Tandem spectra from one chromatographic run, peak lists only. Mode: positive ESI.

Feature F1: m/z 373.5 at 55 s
m/z (Th)	Intensity
85.1	66
91.1	17
97.1	30
127.2	39
145.2	65
163.2	46
165.1	18
173.5	32
281.4	13
373.5	100

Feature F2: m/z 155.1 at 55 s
m/z (Th)	Intensity
73.0	99
91.0	85
95.1	7
109.1	19
114.1	100
114.2	11
132.1	67
155.1	9
155.3	5
155.3	10

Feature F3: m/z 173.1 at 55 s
m/z (Th)	Intensity
56.0	10
73.0	12
91.0	54
99.1	100
109.0	10
114.1	17
132.1	40
132.1	28
150.1	48
173.3	13

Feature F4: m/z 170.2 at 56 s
m/z (Th)	Intensity
56.0	37
82.1	36
83.1	77
84.1	42
111.2	78
115.1	90
128.2	100
129.1	51
170.3	40
170.3	38

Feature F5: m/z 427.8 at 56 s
m/z (Th)	Intensity
71.2	50
85.2	71
101.2	63
111.2	85
129.2	100
147.2	51
173.5	18
173.5	17
269.5	43
284.1	17

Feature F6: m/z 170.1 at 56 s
m/z (Th)	Intensity
56.0	29
83.1	44
84.1	25
111.2	43
115.1	100
128.2	50
129.1	34
147.1	25
170.3	28
170.3	21

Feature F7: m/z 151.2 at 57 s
m/z (Th)	Intensity
67.1	26
78.1	46
87.1	100
89.1	51
89.6	31
95.2	31
98.6	47
114.1	61
123.2	57
151.2	26

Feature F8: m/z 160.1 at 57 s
m/z (Th)	Intensity
57.0	13
60.1	11
73.0	27
86.1	9
91.0	18
101.2	7
114.1	43
132.1	100
150.1	52
160.3	15

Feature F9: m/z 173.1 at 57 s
m/z (Th)	Intensity
56.0	17
73.0	19
91.0	62
99.1	100
109.0	14
114.1	30
132.1	45
132.1	68
150.1	62
173.3	15

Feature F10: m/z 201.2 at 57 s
m/z (Th)	Intensity
95.2	8
114.1	9
116.1	15
123.2	12
132.1	100
134.1	8
150.1	56
160.1	20
173.2	12
178.2	24

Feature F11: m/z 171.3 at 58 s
m/z (Th)	Intensity
55.1	37
72.1	84
79.1	30
83.2	28
89.2	66
97.1	83
120.1	23
130.1	48
148.2	28
171.3	100

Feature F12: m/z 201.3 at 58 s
m/z (Th)	Intensity
95.2	5
114.1	11
116.1	39
123.2	7
132.1	100
134.1	6
150.1	19
151.2	6
160.1	28
178.2	7

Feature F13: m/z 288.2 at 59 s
m/z (Th)	Intensity
173.5	5
208.2	10
209.1	13
225.1	9
227.1	100
237.1	9
250.2	9
255.1	21
265.1	12
283.2	29

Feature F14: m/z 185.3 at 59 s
m/z (Th)	Intensity
55.1	24
79.1	27
84.1	22
85.0	100
97.2	36
103.1	25
107.2	22
117.1	39
118.1	64
125.2	37

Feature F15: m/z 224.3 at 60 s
m/z (Th)	Intensity
73.0	10
93.2	18
114.1	100
121.2	9
132.1	56
142.1	34
156.1	7
160.1	56
165.2	12
224.4	40

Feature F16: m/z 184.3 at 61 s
m/z (Th)	Intensity
57.0	16
114.1	46
115.1	23
115.1	18
123.2	29
124.2	37
152.2	100
166.3	20
184.3	30
184.3	96

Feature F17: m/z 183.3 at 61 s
m/z (Th)	Intensity
57.0	15
73.0	11
91.0	8
98.1	5
114.1	100
123.2	3
132.1	17
142.1	17
160.1	7
183.3	5

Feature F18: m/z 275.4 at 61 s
m/z (Th)	Intensity
138.2	5
167.2	5
200.3	14
213.3	4
227.3	3
228.3	3
229.3	5
260.4	17
275.4	100
275.4	7

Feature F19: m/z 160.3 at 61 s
m/z (Th)	Intensity
57.0	35
59.1	46
74.1	40
84.1	50
86.1	73
100.2	35
101.2	83
114.1	77
132.1	100
160.3	52

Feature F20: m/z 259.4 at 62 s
m/z (Th)	Intensity
151.2	2
184.3	27
185.3	6
199.3	2
212.3	4
213.3	12
223.3	6
244.3	25
259.4	100
259.4	2

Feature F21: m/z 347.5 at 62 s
m/z (Th)	Intensity
186.3	4
211.3	6
255.4	10
269.4	4
270.4	4
282.4	3
288.4	6
314.4	7
332.5	4
347.5	100

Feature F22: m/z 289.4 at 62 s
m/z (Th)	Intensity
70.1	10
135.2	13
225.2	9
229.3	9
271.4	9
289.4	13
289.4	100
289.4	27
289.5	28
289.5	10

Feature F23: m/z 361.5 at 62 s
m/z (Th)	Intensity
244.3	4
268.4	5
269.4	22
270.4	2
296.4	6
297.4	2
315.4	3
328.5	9
346.5	5
361.5	100

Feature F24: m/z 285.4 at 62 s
m/z (Th)	Intensity
197.3	18
224.3	9
225.3	10
226.4	4
239.3	15
239.4	9
252.4	11
253.4	3
270.4	16
285.4	100

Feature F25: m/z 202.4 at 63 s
m/z (Th)	Intensity
57.1	3
62.1	23
81.2	2
84.2	4
85.1	7
102.2	57
123.2	3
142.2	3
202.3	3
202.4	100

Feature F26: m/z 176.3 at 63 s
m/z (Th)	Intensity
56.1	22
84.1	100
98.2	3
116.2	40
144.2	25
158.2	5
159.2	6
176.3	8

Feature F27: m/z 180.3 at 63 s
m/z (Th)	Intensity
107.2	17
110.1	3
120.2	5
121.2	11
153.2	2
162.3	2
180.2	2
180.3	22
180.3	100
180.3	3

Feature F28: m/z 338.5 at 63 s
m/z (Th)	Intensity
74.1	35
88.2	20
98.2	20
118.2	30
160.3	100
174.3	31
306.5	55
320.5	20
338.5	21
338.5	94

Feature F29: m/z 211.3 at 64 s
m/z (Th)	Intensity
55.1	46
83.1	62
87.1	38
111.2	76
113.2	29
115.2	100
143.2	44
211.3	25
211.3	85
211.4	36

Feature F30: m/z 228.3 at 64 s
m/z (Th)	Intensity
70.1	36
81.2	54
95.2	70
109.2	34
110.2	41
128.2	39
133.2	67
151.2	42
169.3	100
169.3	44

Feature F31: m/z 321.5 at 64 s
m/z (Th)	Intensity
152.2	24
193.3	33
194.3	34
235.3	33
253.4	42
289.4	40
303.5	30
321.4	27
321.5	41
321.5	100

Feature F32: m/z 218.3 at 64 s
m/z (Th)	Intensity
84.1	32
98.2	36
113.2	26
115.1	45
126.2	47
138.2	100
140.2	30
177.1	83
218.3	74
218.4	25

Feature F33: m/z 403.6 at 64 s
m/z (Th)	Intensity
97.2	11
129.1	12
138.2	17
294.4	15
312.5	19
326.5	13
344.5	32
386.6	13
403.6	29
403.6	100

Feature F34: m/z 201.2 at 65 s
m/z (Th)	Intensity
70.1	55
114.1	11
116.1	17
132.1	100
150.1	58
156.1	7
160.1	19
173.2	7
178.2	22
201.3	15

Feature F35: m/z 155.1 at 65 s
m/z (Th)	Intensity
73.0	81
91.0	68
95.1	5
109.1	8
114.1	100
114.2	4
132.1	22
137.2	6
155.2	4
155.3	9

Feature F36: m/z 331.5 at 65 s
m/z (Th)	Intensity
129.2	8
149.2	6
209.3	4
256.4	19
257.4	15
285.4	7
316.4	23
331.5	100
331.5	4
331.6	3

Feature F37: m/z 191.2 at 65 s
m/z (Th)	Intensity
63.1	6
65.1	100
73.1	6
93.1	36
99.1	35
111.2	6
129.1	31
191.2	19
191.3	5
191.3	6

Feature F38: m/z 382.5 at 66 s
m/z (Th)	Intensity
98.2	12
111.2	9
126.2	47
138.2	100
144.2	44
168.2	30
186.3	55
190.3	23
204.3	83
382.6	20

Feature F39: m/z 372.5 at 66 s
m/z (Th)	Intensity
75.1	87
85.1	66
87.1	31
99.1	32
111.2	36
127.2	36
129.2	28
141.2	100
155.2	54
177.3	25

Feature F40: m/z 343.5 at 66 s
m/z (Th)	Intensity
247.4	3
253.4	3
255.4	8
282.4	6
283.4	8
297.4	10
297.4	8
310.4	6
328.5	8
343.5	100

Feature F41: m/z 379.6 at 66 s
m/z (Th)	Intensity
71.2	7
204.3	8
232.3	90
233.3	14
250.3	100
251.3	18
347.5	6
379.5	9
379.6	6
379.6	8

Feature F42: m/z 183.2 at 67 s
m/z (Th)	Intensity
57.0	14
73.0	11
91.0	8
98.1	5
114.1	100
119.1	4
132.1	20
142.1	19
160.1	8
183.3	4

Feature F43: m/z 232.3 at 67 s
m/z (Th)	Intensity
98.2	95
111.2	82
113.2	26
140.2	74
168.1	50
172.3	26
232.3	31
232.3	57
232.4	100
232.4	32

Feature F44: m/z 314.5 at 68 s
m/z (Th)	Intensity
85.1	42
97.1	57
115.2	47
127.2	100
149.2	70
229.3	99
265.4	95
314.5	59
314.5	77
314.5	45

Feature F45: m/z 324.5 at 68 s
m/z (Th)	Intensity
87.1	25
130.2	57
146.2	18
260.4	14
274.4	17
292.4	100
324.5	18
324.5	73
324.5	43
324.5	13

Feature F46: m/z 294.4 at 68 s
m/z (Th)	Intensity
84.2	25
132.1	17
173.5	7
244.4	17
262.4	56
276.4	7
294.4	32
294.4	26
294.5	100
294.5	13

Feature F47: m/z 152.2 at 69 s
m/z (Th)	Intensity
79.1	13
88.1	21
90.2	14
99.6	16
106.2	18
110.2	24
124.2	52
134.2	36
152.2	100
152.3	48

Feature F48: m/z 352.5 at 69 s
m/z (Th)	Intensity
74.1	18
88.2	24
98.2	17
132.2	15
160.3	19
173.5	18
174.3	100
320.5	20
352.5	51
352.5	58

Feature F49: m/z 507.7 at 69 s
m/z (Th)	Intensity
84.1	2
173.5	7
235.3	2
269.4	4
293.4	2
347.5	3
361.5	43
362.5	8
507.7	3
507.7	100

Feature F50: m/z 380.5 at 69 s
m/z (Th)	Intensity
126.2	25
138.2	19
188.3	27
232.3	39
233.3	94
250.3	51
251.3	100
380.5	39
380.6	19
380.6	40

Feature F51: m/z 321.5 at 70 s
m/z (Th)	Intensity
173.5	49
177.2	51
193.3	55
195.3	57
235.3	100
253.4	74
289.4	50
321.5	83
321.5	49
321.5	78

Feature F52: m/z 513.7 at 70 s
m/z (Th)	Intensity
97.1	13
146.2	13
160.3	25
173.5	20
204.3	13
261.4	17
287.4	22
495.7	36
496.7	13
513.7	100

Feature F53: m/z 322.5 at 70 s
m/z (Th)	Intensity
70.1	20
85.1	10
219.3	14
278.4	9
290.4	24
305.4	12
322.4	19
322.5	100
322.5	60
322.5	40

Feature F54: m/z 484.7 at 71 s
m/z (Th)	Intensity
85.1	18
87.1	17
106.2	15
111.2	25
168.5	15
173.5	100
173.5	41
327.6	39
413.6	21
472.7	20

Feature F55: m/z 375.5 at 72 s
m/z (Th)	Intensity
244.3	4
256.4	5
257.4	5
310.4	5
311.4	4
316.4	9
331.5	17
342.5	4
360.5	4
375.5	100

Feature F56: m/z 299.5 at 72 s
m/z (Th)	Intensity
193.3	2
224.3	15
225.3	17
239.4	10
252.4	22
253.4	14
255.4	4
267.4	2
284.4	11
299.5	100

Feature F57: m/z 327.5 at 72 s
m/z (Th)	Intensity
70.1	8
99.1	26
191.1	12
209.1	69
227.1	27
237.1	34
247.1	26
265.1	100
266.1	15
283.2	14

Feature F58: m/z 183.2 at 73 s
m/z (Th)	Intensity
57.0	16
73.0	11
91.0	8
98.1	5
114.1	100
119.1	5
132.1	17
142.1	18
160.1	8
183.3	4

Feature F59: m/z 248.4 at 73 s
m/z (Th)	Intensity
84.1	18
96.1	17
98.2	15
126.2	59
144.2	21
225.1	15
230.3	30
248.4	22
248.4	100
248.4	69

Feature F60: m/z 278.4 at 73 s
m/z (Th)	Intensity
136.2	7
166.3	7
180.2	6
202.3	9
219.3	10
246.4	8
278.4	6
278.4	100
278.5	59
278.5	9

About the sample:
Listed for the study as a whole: Synechococcus, environmental samples
MS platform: Orbitrap ID-X
Extract: PPL solid-phase extraction
Method: Orbitrap ID-X, positive mode, MS2
Data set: DOM Interlab-LCMS 2021 - lab13
